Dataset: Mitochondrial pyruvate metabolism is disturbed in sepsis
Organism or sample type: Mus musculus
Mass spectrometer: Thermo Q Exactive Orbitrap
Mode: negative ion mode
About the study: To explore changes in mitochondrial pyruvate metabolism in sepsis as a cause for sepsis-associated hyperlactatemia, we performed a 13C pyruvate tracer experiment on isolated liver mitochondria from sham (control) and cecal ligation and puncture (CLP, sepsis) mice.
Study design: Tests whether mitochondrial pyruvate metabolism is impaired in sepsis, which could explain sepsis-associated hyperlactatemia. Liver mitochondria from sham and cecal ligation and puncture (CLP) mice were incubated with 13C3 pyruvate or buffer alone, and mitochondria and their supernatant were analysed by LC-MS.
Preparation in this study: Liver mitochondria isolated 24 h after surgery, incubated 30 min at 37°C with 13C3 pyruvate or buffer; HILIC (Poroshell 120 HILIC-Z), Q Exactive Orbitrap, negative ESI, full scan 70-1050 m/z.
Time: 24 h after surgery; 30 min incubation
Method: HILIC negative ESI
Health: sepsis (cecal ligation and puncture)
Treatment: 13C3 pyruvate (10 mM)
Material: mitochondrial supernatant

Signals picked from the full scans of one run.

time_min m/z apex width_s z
10.28 328.987 7.3e5 17 -
10.28 381.240 7.2e5 21 -
10.28 364.241 6.5e5 21 -
10.28 205.031 6.1e5 23 -
10.28 298.980 4.7e5 22 -
10.28 205.959 4.7e5 28 -
10.28 189.944 3.1e5 21 -
10.29 108.029 4.0e6 17 -
10.29 199.055 6.3e5 13 -
10.29 349.159 5.1e5 31 -
10.29 134.895 3.4e5 21 -
10.31 204.967 4.2e5 18 -
10.32 89.016 9.7e6 7 -
10.32 380.237 5.1e6 22 -
10.32 202.023 2.6e6 23 -
10.32 122.045 1.6e6 20 -
10.32 296.984 1.1e6 21 -
10.32 265.139 1.1e6 27 -
10.32 347.143 3.5e5 31 -
10.33 92.023 2.8e6 24 -
10.33 181.045 1.1e6 18 -
10.33 146.966 1.3e6 30 -
10.33 327.989 7.4e5 18 -
10.35 270.081 4.8e5 28 -
10.36 249.144 6.9e5 26 -
10.38 352.206 9.9e5 31 -
10.49 214.032 3.8e5 13 -
10.50 170.043 6.7e5 13 -
10.51 200.017 6.1e6 14 -
10.51 174.996 4.0e6 35 -
10.51 173.025 3.0e5 34 -
10.54 421.235 4.3e5 15 -
10.55 282.019 3.2e5 12 -
10.59 155.002 8.4e6 12 -
10.59 117.056 5.6e6 12 -
10.62 317.975 5.8e5 41 -
10.63 161.914 1.5e6 58 -
10.63 240.870 6.8e5 89 -
10.63 171.030 6.2e5 112 -
10.63 316.977 3.4e5 30 -
10.64 140.986 3.1e5 82 -
10.65 199.028 3.3e5 39 -
10.66 305.022 3.5e5 80 -
10.67 237.871 4.8e5 87 -
10.67 238.869 4.6e5 91 -
10.67 271.939 4.0e5 43 -
10.68 194.095 8.8e5 75 -
10.68 210.090 6.2e5 51 -
10.69 89.024 4.5e6 91 -
10.69 116.972 5.1e5 71 -
10.69 147.030 4.6e5 23 -
10.69 174.908 3.6e5 288 -
10.70 94.981 3.3e6 303 -
10.71 185.043 3.6e6 57 -
10.71 86.061 7.3e5 99 -
10.71 346.294 3.2e5 53 -
10.72 117.056 7.0e6 12 -
10.72 171.986 2.0e6 42 -
10.72 139.038 7.3e5 43 -
10.72 171.027 4.3e5 59 -
10.73 127.001 2.3e6 301 -
10.73 199.022 3.5e5 64 -
10.74 167.032 3.9e5 36 -
10.75 157.012 4.7e5 68 -
10.75 178.973 3.9e5 74 -
10.75 262.129 3.4e5 60 -
10.77 251.014 6.9e5 50 -
10.77 401.129 6.3e5 103 -
10.77 144.967 3.5e5 47 -
10.78 186.150 4.0e5 65 -
10.79 143.991 1.9e6 47 -
10.79 213.038 1.2e6 45 -
10.79 154.996 4.3e5 60 -
10.80 324.176 3.6e5 48 -
10.82 156.991 5.1e5 98 -
10.82 158.893 4.4e5 14 -
10.85 117.056 7.2e6 46 -
10.85 147.030 5.4e5 4 -
10.85 155.035 4.6e5 10 -
10.86 124.984 4.4e5 43 -
10.88 155.035 3.2e5 2 -
10.88 349.196 3.1e5 39 -
10.89 199.059 6.9e5 53 -
10.90 122.025 4.9e6 98 -
10.90 147.030 4.4e5 4 -
10.90 173.909 3.4e5 269 -
10.91 196.092 3.3e5 78 -
10.92 169.050 4.5e5 6 -
10.93 89.013 3.6e5 53 -
10.93 240.124 3.5e5 6 -
10.95 234.871 4.0e5 93 -
10.96 197.006 2.4e6 43 -
10.96 158.893 4.0e5 4 -
10.98 118.059 4.0e5 94 -
11.00 182.996 5.7e5 60 -
11.00 240.123 3.6e5 3 -
11.01 212.075 6.8e6 71 -
11.01 418.225 4.0e5 51 -
11.02 147.030 4.7e5 6 -
11.02 158.893 4.3e5 8 -
11.02 170.015 3.7e5 50 -
11.02 136.061 3.7e5 14 -
11.03 146.966 9.1e5 4 -
11.04 155.035 4.7e5 12 -
11.06 240.123 3.0e5 4 -
11.09 170.910 3.2e5 270 -
11.12 156.999 3.7e5 118 -
11.13 169.012 6.8e6 58 -
11.13 158.119 5.5e6 65 -
11.13 234.134 2.0e6 116 -
11.13 223.019 1.8e6 238 -
11.13 205.071 1.7e6 89 -
11.13 390.230 1.3e6 134 -
11.13 155.035 6.4e5 5 -
11.13 147.030 5.1e5 7 -
11.13 350.162 3.9e5 158 -
11.13 240.123 3.9e5 5 -
11.13 216.160 3.5e5 131 -
11.13 174.077 3.2e5 179 -
11.18 141.019 5.3e5 2 -
11.23 353.160 9.3e5 164 -
11.23 155.035 5.9e5 8 -
11.23 240.124 4.2e5 8 -
11.27 147.030 4.4e5 18 -
11.27 158.893 4.1e5 5 -
11.30 246.134 4.6e5 170 -
11.38 100.934 8.2e6 146 -
11.39 116.921 3.5e6 77 -
11.39 240.123 4.3e5 9 -
11.39 286.089 3.4e5 28 -
11.41 88.004 6.0e5 93 -
11.41 155.002 9.6e6 10 1
11.41 218.139 6.7e6 65 -
11.45 172.098 4.0e6 65 -
11.45 156.001 5.8e5 251 -
11.46 212.075 8.6e6 27 -
11.46 172.958 4.2e6 59 -
11.47 214.181 3.8e6 32 -
11.48 147.030 4.3e5 5 -
11.51 155.035 5.5e5 11 -
11.51 240.123 4.0e5 6 -
11.53 115.040 4.6e6 72 -
11.54 100.934 8.2e6 5 -
11.59 147.030 4.4e5 5 -
11.59 240.048 3.5e5 31 -
11.60 155.002 9.8e6 75 -
11.60 158.046 1.1e6 106 -
11.60 158.893 3.6e5 20 -
11.61 122.025 4.1e6 192 -
11.61 89.024 3.4e6 166 -
11.61 170.082 3.1e6 192 -
11.61 117.929 3.0e6 455 -
11.61 166.087 2.9e6 1077 -
11.61 203.056 2.9e6 67 1
11.61 99.009 1.7e6 271 -
11.61 111.009 1.0e6 591 -
11.61 109.029 3.6e5 130 -
11.62 75.009 4.5e6 103 -
11.62 133.051 2.3e6 150 1
11.62 142.051 1.8e6 102 -
11.62 156.067 1.5e6 67 1
11.62 153.019 3.2e5 54 -
11.66 167.091 3.1e5 267 -
11.68 158.893 3.5e5 5 -
11.70 153.056 7.5e5 4 -
11.75 147.030 3.9e5 6 -
11.76 100.934 8.6e6 13 -
11.76 119.035 3.6e6 172 -
11.76 155.035 7.5e5 40 -
11.76 159.122 4.7e5 309 -
11.76 227.053 3.2e5 95 -
11.79 240.124 4.7e5 12 -
11.80 100.934 9.1e6 5 -
11.80 117.056 5.7e6 58 -
11.80 184.061 4.1e6 31 -
11.80 160.061 1.3e6 91 -
11.80 114.020 9.4e5 101 -
11.80 111.045 4.8e5 158 -
11.80 139.040 3.7e5 120 -
11.80 189.040 3.2e5 77 -
11.81 353.156 3.9e5 96 -
11.84 186.002 3.8e5 66 -
11.84 158.893 3.5e5 27 -
11.85 185.065 3.3e5 34 -
11.86 185.045 1.0e6 117 -
11.86 147.030 4.7e5 8 -
11.86 224.092 4.6e5 93 -
11.87 211.022 7.2e5 88 -
11.87 126.056 5.4e5 91 -
11.90 153.056 8.5e5 17 -
11.91 214.071 3.6e5 42 -
11.94 240.124 5.7e5 11 -
11.96 123.045 7.1e5 41 -
11.97 139.004 3.2e5 103 -
11.98 116.035 9.6e5 103 -
11.99 233.102 6.5e5 76 -
11.99 432.241 3.5e5 44 -
12.02 200.165 2.3e6 103 -
12.06 167.020 3.1e5 119 -
12.09 214.071 4.3e5 28 -
